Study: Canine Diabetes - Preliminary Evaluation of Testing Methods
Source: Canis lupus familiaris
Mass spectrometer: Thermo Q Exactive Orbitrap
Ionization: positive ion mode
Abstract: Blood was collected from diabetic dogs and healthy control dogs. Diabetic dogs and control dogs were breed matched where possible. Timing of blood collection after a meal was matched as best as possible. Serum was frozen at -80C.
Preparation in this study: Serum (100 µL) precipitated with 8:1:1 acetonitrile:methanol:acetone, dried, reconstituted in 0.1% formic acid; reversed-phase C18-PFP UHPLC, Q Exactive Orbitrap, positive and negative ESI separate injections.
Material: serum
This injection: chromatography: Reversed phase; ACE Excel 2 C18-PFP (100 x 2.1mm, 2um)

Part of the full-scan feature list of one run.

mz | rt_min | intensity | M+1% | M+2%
174.991 | 2.24 | 3.1e5 | - | -
198.007 | 2.24 | 1.7e5 | - | -
117.518 | 2.25 | 9.0e5 | - | -
120.020 | 2.25 | 7.7e5 | - | -
143.118 | 2.25 | 2.7e5 | - | -
119.034 | 2.25 | 3.3e5 | - | -
202.986 | 2.25 | 2.3e5 | - | -
141.015 | 2.25 | 2.0e5 | - | -
105.037 | 2.25 | 2.0e5 | - | -
213.979 | 2.25 | 1.9e5 | - | -
84.081 | 2.26 | 2.6e5 | - | -
140.023 | 2.27 | 4.4e5 | - | -
266.074 | 2.27 | 3.2e5 | 12 | -
113.071 | 2.28 | 1.1e6 | - | -
167.029 | 2.28 | 1.7e5 | - | -
153.063 | 2.29 | 1.2e6 | 6 | -
101.523 | 2.29 | 7.5e5 | - | -
144.541 | 2.29 | 7.5e5 | - | -
204.979 | 2.29 | 6.8e5 | 6 | 3
105.055 | 2.29 | 6.3e5 | 4 | -
176.051 | 2.29 | 3.1e5 | 16 | -
122.538 | 2.29 | 2.8e5 | - | -
149.018 | 2.29 | 2.6e5 | - | -
184.028 | 2.29 | 2.0e5 | - | -
207.017 | 2.30 | 5.7e5 | - | -
124.028 | 2.30 | 2.3e5 | - | -
147.076 | 2.34 | 1.1e6 | 5 | -
129.066 | 2.34 | 6.6e5 | - | -
169.058 | 2.34 | 1.9e5 | - | -
86.060 | 2.35 | 4.3e5 | 5 | -
152.997 | 2.36 | 1.9e5 | - | -
79.520 | 2.37 | 1.7e5 | - | -
83.022 | 2.40 | 2.9e5 | - | -
161.969 | 2.40 | 1.7e5 | - | -
166.986 | 2.40 | 1.7e5 | - | -
97.028 | 2.42 | 2.1e5 | - | -
164.948 | 2.42 | 1.8e5 | - | -
155.081 | 2.43 | 4.0e5 | 6 | -
160.096 | 2.43 | 1.7e5 | - | -
70.013 | 2.44 | 8.3e5 | - | -
110.009 | 2.44 | 2.0e5 | - | -
96.159 | 2.44 | 7.0e5 | - | -
164.147 | 2.45 | 1.9e5 | - | -
83.060 | 2.45 | 8.9e5 | - | -
140.151 | 2.45 | 1.8e5 | - | -
100.039 | 2.46 | 2.5e5 | - | -
176.066 | 2.46 | 4.1e5 | - | -
432.237 | 2.46 | 3.7e5 | - | -
75.031 | 2.46 | 4.0e5 | - | -
91.113 | 2.47 | 1.2e6 | - | -
203.052 | 2.47 | 3.2e5 | - | -
73.028 | 2.47 | 3.1e5 | - | -
176.091 | 2.47 | 1.8e5 | - | -
263.196 | 2.47 | 6.1e5 | - | -
137.118 | 2.47 | 4.9e5 | - | -
126.990 | 2.47 | 1.9e5 | - | -
347.148 | 2.47 | 3.1e5 | - | -
232.026 | 2.47 | 3.0e5 | - | -
87.093 | 2.47 | 1.7e5 | - | -
285.178 | 2.48 | 1.7e5 | - | -
216.054 | 2.48 | 9.0e5 | - | -
234.064 | 2.48 | 3.1e5 | - | -
160.103 | 2.48 | 2.7e5 | - | -
70.013 | 2.48 | 1.0e6 | - | -
75.031 | 2.48 | 3.7e5 | - | -
188.054 | 2.50 | 1.4e6 | 9 | -
79.519 | 2.50 | 2.3e5 | - | -
70.013 | 2.50 | 1.1e6 | - | -
135.109 | 2.50 | 2.2e5 | - | -
70.013 | 2.51 | 9.6e5 | - | -
131.946 | 2.51 | 1.7e5 | - | -
131.941 | 2.53 | 2.7e5 | - | -
132.141 | 2.53 | 1.2e6 | - | -
127.039 | 2.53 | 3.8e5 | - | -
139.963 | 2.54 | 4.1e5 | - | -
139.982 | 2.58 | 7.8e5 | - | -
157.097 | 2.59 | 3.3e5 | 8 | -
130.086 | 2.60 | 2.9e5 | - | -
273.107 | 2.62 | 4.2e5 | - | -
294.154 | 2.64 | 3.0e5 | 14 | -
226.083 | 2.68 | 3.7e5 | 9 | -
203.007 | 2.68 | 3.6e5 | 8 | -
128.107 | 2.70 | 2.0e5 | - | -
113.034 | 2.76 | 4.1e5 | 5 | -
280.090 | 2.82 | 3.3e5 | 12 | -
121.040 | 2.83 | 5.8e5 | 6 | -
164.054 | 2.85 | 2.1e5 | - | -
202.107 | 2.90 | 2.0e5 | 10 | -
114.055 | 2.92 | 6.8e5 | 8 | -
116.107 | 2.92 | 5.9e5 | 7 | -
157.974 | 2.93 | 2.3e5 | - | -
294.154 | 2.94 | 4.9e5 | 14 | -
129.066 | 2.95 | 7.7e5 | - | -
188.128 | 2.98 | 2.5e5 | 11 | -
133.520 | 3.00 | 1.8e5 | - | -
124.515 | 3.00 | 1.7e5 | - | -
151.039 | 3.00 | 1.3e6 | 8 | -
194.084 | 3.00 | 6.2e5 | 13 | 5
156.065 | 3.09 | 2.3e5 | 9 | -
174.123 | 3.10 | 1.8e5 | - | -
